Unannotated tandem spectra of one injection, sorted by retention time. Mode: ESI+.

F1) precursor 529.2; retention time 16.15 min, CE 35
```
347.1(0.28)
367.3(1.00)
```

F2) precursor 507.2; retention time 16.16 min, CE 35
```
183.0(1.00)
325.3(0.06)
344.9(0.73)
367.3(0.56)
427.2(0.05)
458.3(0.13)
471.0(0.21)
479.5(0.21)
486.7(0.10)
488.4(0.06)
489.1(0.11)
490.4(0.15)
498.2(0.22)
499.6(0.07)
```

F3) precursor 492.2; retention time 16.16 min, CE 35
```
148.0(1.00)
183.0(0.09)
249.1(0.07)
321.3(0.05)
330.1(0.11)
344.9(0.08)
367.2(0.07)
387.1(0.05)
403.1(0.06)
438.2(0.04)
454.2(0.07)
460.1(0.06)
473.4(0.05)
474.2(0.06)
```

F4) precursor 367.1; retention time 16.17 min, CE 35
```
205.0(1.00)
206.1(0.58)
350.0(0.07)
```

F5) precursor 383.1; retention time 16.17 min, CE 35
```
205.0(0.85)
224.8(0.87)
235.0(0.52)
237.2(0.89)
239.2(0.52)
250.1(0.53)
254.9(0.56)
270.0(0.65)
285.3(0.60)
321.1(0.61)
335.2(0.79)
347.1(0.63)
365.2(1.00)
366.2(0.99)
```

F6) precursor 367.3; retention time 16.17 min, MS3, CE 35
```
205.1(1.00)
277.0(0.29)
```

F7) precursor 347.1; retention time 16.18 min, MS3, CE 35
```
164.9(0.20)
185.0(1.00)
234.9(0.40)
```

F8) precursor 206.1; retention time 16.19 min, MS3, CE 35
```
57.1(1.00)
```

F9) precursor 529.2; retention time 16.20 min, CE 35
```
205.0(0.06)
347.2(0.32)
367.2(1.00)
368.2(0.04)
```

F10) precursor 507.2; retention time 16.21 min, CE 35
```
183.0(0.97)
244.8(0.10)
277.4(0.24)
322.9(0.10)
325.1(0.41)
344.0(0.13)
344.8(0.60)
367.2(1.00)
388.3(0.09)
389.5(0.14)
401.1(0.09)
409.1(0.13)
416.9(0.13)
498.6(0.08)
```

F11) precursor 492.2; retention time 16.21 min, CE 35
```
148.0(1.00)
182.9(0.21)
324.1(0.06)
330.3(0.15)
345.0(0.11)
367.2(0.19)
370.2(0.04)
372.1(0.06)
443.1(0.06)
473.9(0.17)
474.7(0.06)
483.2(0.17)
```

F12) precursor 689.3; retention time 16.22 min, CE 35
```
347.2(0.21)
366.6(0.17)
498.9(0.12)
509.3(0.42)
512.7(0.16)
527.1(1.00)
528.5(0.52)
562.1(0.52)
565.8(0.16)
570.4(0.09)
627.5(0.11)
629.7(0.80)
666.8(0.67)
672.3(0.14)
```

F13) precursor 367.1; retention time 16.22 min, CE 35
```
205.0(1.00)
206.0(0.61)
350.1(0.05)
```

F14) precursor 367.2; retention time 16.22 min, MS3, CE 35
```
205.0(1.00)
```

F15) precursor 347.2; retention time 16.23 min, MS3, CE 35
```
185.0(1.00)
285.1(0.05)
```

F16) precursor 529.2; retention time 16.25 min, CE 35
```
205.2(0.07)
347.3(0.32)
367.2(1.00)
368.4(0.08)
```

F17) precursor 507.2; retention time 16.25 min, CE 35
```
165.1(0.46)
183.2(0.08)
294.5(0.22)
325.2(0.34)
343.4(0.29)
345.0(0.37)
346.1(0.19)
367.1(1.00)
389.1(0.68)
498.8(0.05)
```

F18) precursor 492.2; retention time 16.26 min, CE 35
```
148.0(1.00)
183.1(0.05)
310.2(0.08)
330.2(0.25)
359.1(0.07)
367.3(0.11)
387.1(0.06)
394.0(0.06)
404.1(0.08)
408.3(0.05)
443.8(0.05)
474.2(0.13)
476.3(0.05)
483.2(0.21)
```

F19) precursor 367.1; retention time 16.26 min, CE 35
```
192.1(0.05)
205.1(1.00)
206.1(0.64)
350.2(0.11)
```

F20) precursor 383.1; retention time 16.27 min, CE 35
```
199.0(0.95)
229.2(0.54)
242.9(0.32)
255.3(0.40)
285.0(0.34)
291.2(0.92)
292.0(1.00)
293.2(0.34)
315.2(0.54)
321.1(0.39)
335.2(0.80)
347.4(0.78)
355.4(0.78)
365.1(0.57)
```

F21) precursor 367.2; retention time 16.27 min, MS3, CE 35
```
189.9(0.04)
205.1(1.00)
247.1(0.13)
```

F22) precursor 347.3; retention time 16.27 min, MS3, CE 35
```
156.0(0.29)
167.0(0.08)
185.1(1.00)
189.6(0.35)
313.8(0.47)
```

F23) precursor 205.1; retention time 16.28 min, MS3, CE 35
```
57.9(1.00)
174.2(0.65)
```

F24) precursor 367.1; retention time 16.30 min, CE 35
```
205.1(1.00)
```

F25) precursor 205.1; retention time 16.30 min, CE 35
```
101.9(0.26)
103.0(0.28)
128.9(0.51)
159.1(0.20)
162.1(0.71)
163.0(0.09)
176.9(1.00)
187.0(0.11)
187.9(0.13)
```

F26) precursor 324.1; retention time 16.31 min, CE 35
```
112.0(0.10)
268.1(1.00)
```

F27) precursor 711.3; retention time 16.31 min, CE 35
```
224.5(0.08)
366.8(0.37)
368.2(1.00)
```

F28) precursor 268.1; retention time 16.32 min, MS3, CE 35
```
212.1(1.00)
252.2(0.06)
```

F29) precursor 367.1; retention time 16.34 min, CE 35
```
205.1(1.00)
```

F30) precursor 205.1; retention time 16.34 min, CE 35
```
55.2(0.08)
123.2(0.22)
168.9(0.10)
176.9(0.58)
186.8(0.70)
188.2(0.11)
193.0(1.00)
```

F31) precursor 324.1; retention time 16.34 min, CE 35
```
111.9(0.09)
268.2(1.00)
```

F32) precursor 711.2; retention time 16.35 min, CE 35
```
350.2(0.20)
367.4(0.48)
368.2(1.00)
372.3(0.06)
501.3(0.10)
694.7(0.07)
```

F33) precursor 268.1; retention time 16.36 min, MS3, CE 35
```
212.1(1.00)
```

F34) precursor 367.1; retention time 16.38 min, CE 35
```
205.1(1.00)
```

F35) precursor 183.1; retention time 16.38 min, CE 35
```
129.0(0.10)
146.9(0.49)
165.0(1.00)
```

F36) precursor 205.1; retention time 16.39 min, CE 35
```
72.0(0.07)
117.7(0.04)
139.0(0.08)
158.9(0.07)
169.0(0.06)
169.8(0.15)
177.1(0.21)
186.9(1.00)
188.4(0.09)
193.4(0.08)
```

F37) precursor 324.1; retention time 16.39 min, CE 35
```
112.0(0.12)
268.2(1.00)
```

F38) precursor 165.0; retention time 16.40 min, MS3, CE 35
```
128.8(0.24)
146.9(1.00)
```

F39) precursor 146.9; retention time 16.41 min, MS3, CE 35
```
69.0(0.88)
80.9(0.16)
128.9(1.00)
```

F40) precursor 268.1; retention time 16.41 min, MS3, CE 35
```
212.1(1.00)
```

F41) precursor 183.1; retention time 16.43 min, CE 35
```
129.0(0.10)
146.9(0.54)
165.0(1.00)
```

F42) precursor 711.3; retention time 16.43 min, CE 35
```
350.1(0.24)
367.2(0.77)
368.1(1.00)
450.3(0.10)
455.0(0.12)
494.3(0.04)
652.5(0.04)
693.6(0.12)
```

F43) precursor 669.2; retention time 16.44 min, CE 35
```
306.1(0.33)
324.0(1.00)
325.1(0.74)
346.0(0.23)
500.1(0.22)
507.2(0.36)
518.3(0.24)
529.4(0.86)
551.2(0.62)
571.3(0.83)
619.6(0.22)
630.5(0.21)
633.4(0.23)
655.3(0.62)
```

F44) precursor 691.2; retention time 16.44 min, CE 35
```
313.7(0.05)
347.1(0.12)
367.3(0.26)
509.2(0.37)
510.3(0.07)
529.4(1.00)
530.3(0.16)
593.2(0.08)
```

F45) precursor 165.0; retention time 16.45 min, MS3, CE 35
```
129.0(0.13)
146.9(1.00)
```

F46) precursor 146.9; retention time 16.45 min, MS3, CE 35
```
68.9(1.00)
83.0(0.07)
87.1(0.06)
102.9(0.14)
111.0(0.07)
128.8(0.21)
```

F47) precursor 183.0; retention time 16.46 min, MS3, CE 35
```
129.1(0.11)
146.9(0.44)
165.1(1.00)
```

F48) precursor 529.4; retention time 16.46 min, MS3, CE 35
```
152.1(0.15)
347.3(0.29)
367.0(1.00)
368.1(0.04)
469.3(0.16)
```

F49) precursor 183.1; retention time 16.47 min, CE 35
```
129.0(0.09)
146.9(0.50)
164.9(1.00)
```

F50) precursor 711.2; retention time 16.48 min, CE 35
```
367.2(1.00)
649.5(0.08)
```

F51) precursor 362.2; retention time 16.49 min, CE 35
```
149.9(0.14)
183.0(0.18)
214.8(0.13)
226.3(0.07)
229.0(0.12)
232.9(0.12)
251.0(0.08)
265.2(0.04)
280.9(0.09)
298.3(0.08)
327.2(0.06)
344.3(0.76)
345.0(1.00)
353.1(0.08)
```

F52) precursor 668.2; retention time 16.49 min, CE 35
```
291.1(0.80)
324.0(0.07)
324.8(0.61)
346.1(0.26)
369.5(0.07)
404.0(0.14)
426.7(0.18)
487.2(0.17)
507.0(0.10)
518.2(0.21)
529.5(1.00)
551.0(0.17)
631.3(0.46)
651.1(0.73)
```

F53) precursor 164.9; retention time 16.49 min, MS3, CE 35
```
128.9(0.26)
147.0(1.00)
```

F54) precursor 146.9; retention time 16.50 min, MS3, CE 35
```
69.0(1.00)
70.3(0.11)
82.8(0.06)
85.0(0.07)
110.8(0.11)
127.6(0.16)
129.0(0.50)
```

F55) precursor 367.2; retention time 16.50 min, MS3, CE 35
```
205.0(1.00)
```

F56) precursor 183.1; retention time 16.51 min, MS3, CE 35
```
110.9(0.06)
120.2(0.32)
128.9(0.32)
147.0(0.86)
165.0(1.00)
```

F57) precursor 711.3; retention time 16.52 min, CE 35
```
367.2(1.00)
613.3(0.06)
```

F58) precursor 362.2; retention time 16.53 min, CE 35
```
150.0(0.18)
183.1(0.37)
229.0(0.20)
250.8(0.12)
264.0(0.16)
280.6(0.14)
281.5(0.15)
303.4(0.08)
304.2(0.07)
338.8(0.10)
343.0(0.10)
344.3(0.58)
345.0(1.00)
352.6(0.10)
```

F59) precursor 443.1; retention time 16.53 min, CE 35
```
183.1(0.24)
242.8(0.08)
261.1(0.19)
330.2(0.09)
344.7(0.39)
353.2(0.08)
362.3(0.19)
367.3(1.00)
369.4(0.10)
383.3(0.20)
397.0(0.19)
409.4(0.10)
424.5(0.10)
425.3(0.17)
```

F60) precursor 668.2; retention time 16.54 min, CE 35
```
324.1(1.00)
329.7(0.07)
368.3(0.26)
406.1(0.37)
443.1(0.22)
491.0(0.40)
570.3(0.48)
```

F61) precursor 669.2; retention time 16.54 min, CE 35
```
324.0(0.38)
345.8(0.21)
404.3(0.15)
472.5(0.29)
500.1(0.87)
507.2(0.25)
525.3(0.31)
529.3(0.68)
571.3(0.53)
582.5(0.23)
583.4(0.40)
622.4(0.24)
632.9(0.31)
651.2(1.00)
```

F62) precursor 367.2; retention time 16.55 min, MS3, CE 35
```
205.0(1.00)
313.0(0.13)
```

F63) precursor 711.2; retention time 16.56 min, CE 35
```
367.3(1.00)
```

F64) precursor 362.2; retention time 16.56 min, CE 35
```
183.0(0.06)
201.2(0.04)
215.1(0.15)
228.1(0.05)
229.0(0.14)
264.0(0.15)
281.0(0.04)
321.0(0.06)
326.3(0.05)
344.1(0.23)
345.0(1.00)
352.4(0.12)
354.0(0.11)
```

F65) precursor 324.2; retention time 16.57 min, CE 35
```
112.0(0.14)
268.1(1.00)
```

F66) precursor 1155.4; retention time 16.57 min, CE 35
```
610.9(0.37)
820.6(0.27)
992.3(0.27)
1021.5(1.00)
```

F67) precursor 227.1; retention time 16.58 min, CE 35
```
109.9(0.06)
114.0(0.19)
137.9(0.04)
156.0(0.07)
180.1(0.13)
209.1(0.39)
210.1(1.00)
```

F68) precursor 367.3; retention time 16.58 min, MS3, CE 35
```
205.1(1.00)
```

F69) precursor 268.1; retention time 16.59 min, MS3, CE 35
```
212.0(1.00)
252.2(0.07)
```

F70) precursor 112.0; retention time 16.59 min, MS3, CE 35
```
69.3(1.00)
94.8(0.60)
109.7(0.99)
```

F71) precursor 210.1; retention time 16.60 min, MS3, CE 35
```
109.9(0.21)
137.9(0.06)
164.0(0.70)
192.0(1.00)
```

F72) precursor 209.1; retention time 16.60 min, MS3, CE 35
```
110.1(0.07)
179.9(1.00)
181.1(0.30)
192.1(0.17)
```

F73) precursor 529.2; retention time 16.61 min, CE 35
```
347.1(0.17)
367.2(1.00)
368.2(0.06)
```

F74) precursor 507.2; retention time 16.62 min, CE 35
```
183.1(0.26)
344.8(0.25)
367.2(1.00)
389.2(0.17)
```

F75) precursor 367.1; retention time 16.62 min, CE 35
```
205.0(1.00)
206.1(0.51)
350.1(0.11)
```

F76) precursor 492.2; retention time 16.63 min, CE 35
```
147.9(1.00)
150.1(0.05)
183.0(0.15)
261.9(0.14)
299.3(0.06)
330.0(0.37)
340.5(0.13)
345.0(0.37)
367.6(0.06)
373.9(0.11)
444.2(0.10)
446.0(0.09)
456.3(0.14)
474.1(0.07)
```

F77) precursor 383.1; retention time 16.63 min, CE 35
```
182.3(0.20)
204.9(0.13)
211.2(0.08)
237.0(0.37)
239.9(0.71)
242.7(0.37)
292.2(0.77)
335.3(0.36)
347.1(0.60)
353.1(0.15)
354.1(1.00)
365.1(0.34)
366.1(0.56)
383.0(0.11)
```

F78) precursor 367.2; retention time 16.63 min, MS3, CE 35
```
205.1(1.00)
```

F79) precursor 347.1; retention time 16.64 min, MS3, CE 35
```
185.0(1.00)
274.9(0.44)
```

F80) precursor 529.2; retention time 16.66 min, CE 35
```
205.1(0.05)
347.2(0.35)
367.2(1.00)
368.3(0.07)
```

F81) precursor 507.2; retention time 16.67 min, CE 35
```
183.0(0.26)
324.8(0.05)
344.8(0.13)
367.3(1.00)
389.3(0.19)
498.8(0.08)
```

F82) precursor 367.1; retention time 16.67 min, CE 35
```
205.0(1.00)
206.1(0.36)
350.1(0.09)
```

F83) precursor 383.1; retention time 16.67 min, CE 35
```
102.2(0.18)
200.9(0.41)
205.1(0.31)
213.1(0.38)
228.8(0.23)
237.0(0.29)
291.6(1.00)
303.1(0.24)
311.1(0.19)
321.1(0.32)
339.3(0.15)
362.5(0.37)
366.2(0.33)
373.8(0.28)
```

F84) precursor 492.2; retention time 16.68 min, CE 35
```
148.0(1.00)
330.2(0.23)
344.9(0.08)
367.2(0.06)
386.0(0.06)
399.0(0.05)
402.2(0.05)
474.3(0.18)
483.2(0.05)
```

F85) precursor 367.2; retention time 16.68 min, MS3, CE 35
```
205.1(1.00)
```

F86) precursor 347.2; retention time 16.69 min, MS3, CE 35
```
114.0(0.10)
171.1(0.07)
185.2(1.00)
227.2(0.39)
249.4(0.20)
271.4(0.05)
```

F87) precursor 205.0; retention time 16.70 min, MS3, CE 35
```
140.6(1.00)
```

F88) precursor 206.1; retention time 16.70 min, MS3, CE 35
```
62.8(1.00)
```

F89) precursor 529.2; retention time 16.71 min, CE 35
```
205.0(0.06)
347.2(0.23)
367.2(1.00)
368.1(0.08)
```

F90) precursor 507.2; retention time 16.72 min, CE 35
```
183.0(0.09)
345.0(0.37)
367.2(1.00)
374.0(0.04)
389.0(0.15)
430.1(0.10)
443.0(0.05)
498.2(0.06)
```

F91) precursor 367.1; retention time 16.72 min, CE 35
```
158.9(0.11)
204.9(1.00)
206.0(0.52)
207.2(0.07)
303.4(0.14)
```

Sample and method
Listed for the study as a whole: food metagenome, blank sample
Instrument: LTQ-FT (Thermo Fisher Scientific)
This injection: food: Pork hum; organism: food metagenome
Title: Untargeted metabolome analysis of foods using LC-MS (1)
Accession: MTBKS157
